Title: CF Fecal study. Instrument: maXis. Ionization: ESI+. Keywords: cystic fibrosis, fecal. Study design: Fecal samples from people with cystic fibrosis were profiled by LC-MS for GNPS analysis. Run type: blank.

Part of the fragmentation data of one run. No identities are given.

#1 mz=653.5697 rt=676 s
548.5347|9 547.5073|15 530.4957|8
371.3118|19 354.2997|9 353.3044|9
284.2644|25 283.2637|100 266.2565|15
265.2515|54 247.2398|19 191.1793|14
181.1586|9 149.1315|24 139.1153|12
137.1306|8 123.1175|9 121.1023|9

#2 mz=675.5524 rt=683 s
675.5518|100 673.4506|5 588.5040|8
587.5006|11 397.3444|5 396.3498|23
394.3045|11 393.2971|31 306.2414|6
150.1348|7 132.1010|14 101.0716|12

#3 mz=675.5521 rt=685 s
675.5528|100 588.5162|4 587.5018|7
396.3485|25 394.2999|8 393.2974|18
305.2452|7 175.1303|7 101.0703|11

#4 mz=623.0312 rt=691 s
623.0336|100 619.5273|25 558.0079|53
540.0055|78 475.9922|58 455.9968|37
415.9763|51 414.9650|24 413.9753|40
395.9654|22 393.9678|25 391.9868|32
373.9700|26 353.9551|29 349.9604|48
331.9561|36 290.9319|23 289.9433|62

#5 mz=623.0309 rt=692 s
623.0300|74 619.3629|15 558.0187|31
540.0055|100 477.9926|40 475.9915|20
455.9837|33 413.9744|63 393.9722|45
353.9608|29 334.9333|16 333.9471|22
331.9558|29 288.9329|20 287.9430|15
270.0047|35 269.9467|22 125.9935|17

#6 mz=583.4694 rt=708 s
583.4708|12 547.5123|12 530.4976|15
529.5023|11 284.2695|21 283.2632|90
266.2556|14 265.2526|100 247.2410|22
241.2146|8 199.1688|14 195.1727|13
149.1357|12 135.1122|17 109.1027|16

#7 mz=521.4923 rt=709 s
521.4868|65 518.5604|66 503.4814|92
503.3404|45 464.5203|47 270.3140|59
265.2481|100

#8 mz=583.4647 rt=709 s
583.4707|24 564.5285|15 548.5125|10
547.5040|12 529.4956|13 327.2242|11
301.2101|10 284.2664|27 283.2630|80
266.2572|35 265.2525|100 264.2738|16
248.2463|10 247.2426|11 241.2120|13
181.1588|9 139.1131|15 109.0997|10

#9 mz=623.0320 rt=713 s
623.0330|100 582.4241|23 541.0071|25
540.0043|85 477.9891|58 475.9942|49
455.9844|36 415.9707|49 393.9714|42
373.9629|21 353.9584|25 339.1803|24
331.9543|25 329.9542|21 311.9531|29
283.2641|49 265.2519|24 121.0640|24

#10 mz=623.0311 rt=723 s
623.0303|81 558.0092|24 547.5007|32
540.0015|100 477.9868|28 475.9903|26
415.9734|32 413.9689|21 411.9785|21
393.9717|22 373.9573|15 353.9576|30
345.1857|20 339.1788|39 331.9518|16
311.9487|22 291.9407|22 199.0255|25

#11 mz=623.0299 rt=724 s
623.0322|100 558.0152|23 541.0028|15
540.0093|41 477.9878|72 475.9905|27
457.9730|31 455.9902|22 415.9598|23
393.9703|41 351.9619|14 339.1785|21
333.9462|15 289.9440|26 283.2574|26
265.2545|22 125.9874|15

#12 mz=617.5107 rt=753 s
617.5114|100 615.5732|4 615.5223|4
540.0092|3 477.9798|3 324.2581|4
323.2531|19 322.2421|14 321.2399|40
305.2480|3 297.2768|17 283.2635|7
265.2527|3 247.2466|5 177.1645|5
149.1293|4 122.1038|3 109.0972|4

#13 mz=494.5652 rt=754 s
494.5645|100 270.3097|6

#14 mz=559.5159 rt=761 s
559.5163|100 515.3149|8

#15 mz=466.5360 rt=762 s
466.5335|100 243.2825|11

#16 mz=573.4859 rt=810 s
573.4849|100 573.3525|4

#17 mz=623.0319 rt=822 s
623.0291|100 558.0175|34 541.0005|20
540.0073|66 519.9918|29 477.9880|57
475.9883|30 455.9912|55 415.9769|36
413.9740|49 395.9650|23 393.9698|43
392.0304|26 351.9608|42 336.9634|25
333.9511|22 212.9229|31 165.9535|23

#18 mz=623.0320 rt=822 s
623.0306|100 558.0121|42 541.0023|23
540.0049|50 477.9931|35 475.9929|33
457.9828|22 455.9894|31 415.9735|29
413.9764|55 395.9622|28 393.9708|22
373.9650|23 353.9581|23 289.9377|35
287.9525|26 269.9344|20 248.9813|23

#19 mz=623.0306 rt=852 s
623.0306|100 558.0146|34 540.0050|87
477.9872|40 475.9950|27 455.9835|22
415.9743|19 413.9746|23 393.9676|33
351.9568|15 349.9596|13 336.9469|13
331.9534|14 329.9570|11 290.9249|14
289.9452|18 287.9443|13 243.9406|12

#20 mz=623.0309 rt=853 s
623.0291|100 558.0159|31 541.0051|20
540.0060|81 477.9901|30 475.9958|39
455.9893|19 415.9729|12 413.9749|36
393.9710|44 391.9791|14 371.9672|12
353.9608|13 351.9604|26 331.9535|22
329.9565|14 289.9427|20 125.9903|12

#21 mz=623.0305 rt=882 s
623.0305|78 558.0163|25 540.0032|100
477.9890|38 475.9915|38 457.9853|15
455.9901|33 415.9724|25 413.9738|40
411.9768|14 393.9701|68 351.9588|15
331.9536|18 289.9435|27 274.9352|15
268.9856|18 247.9353|16 125.9949|19

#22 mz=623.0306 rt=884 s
623.0289|85 558.0152|50 540.0061|100
477.9914|35 475.9920|32 457.9803|27
455.9852|42 415.9739|32 413.9754|21
393.9707|47 351.9582|26 331.9540|21
329.9600|17 291.9360|16 290.9286|16
289.9441|23 269.9364|19 212.9149|16
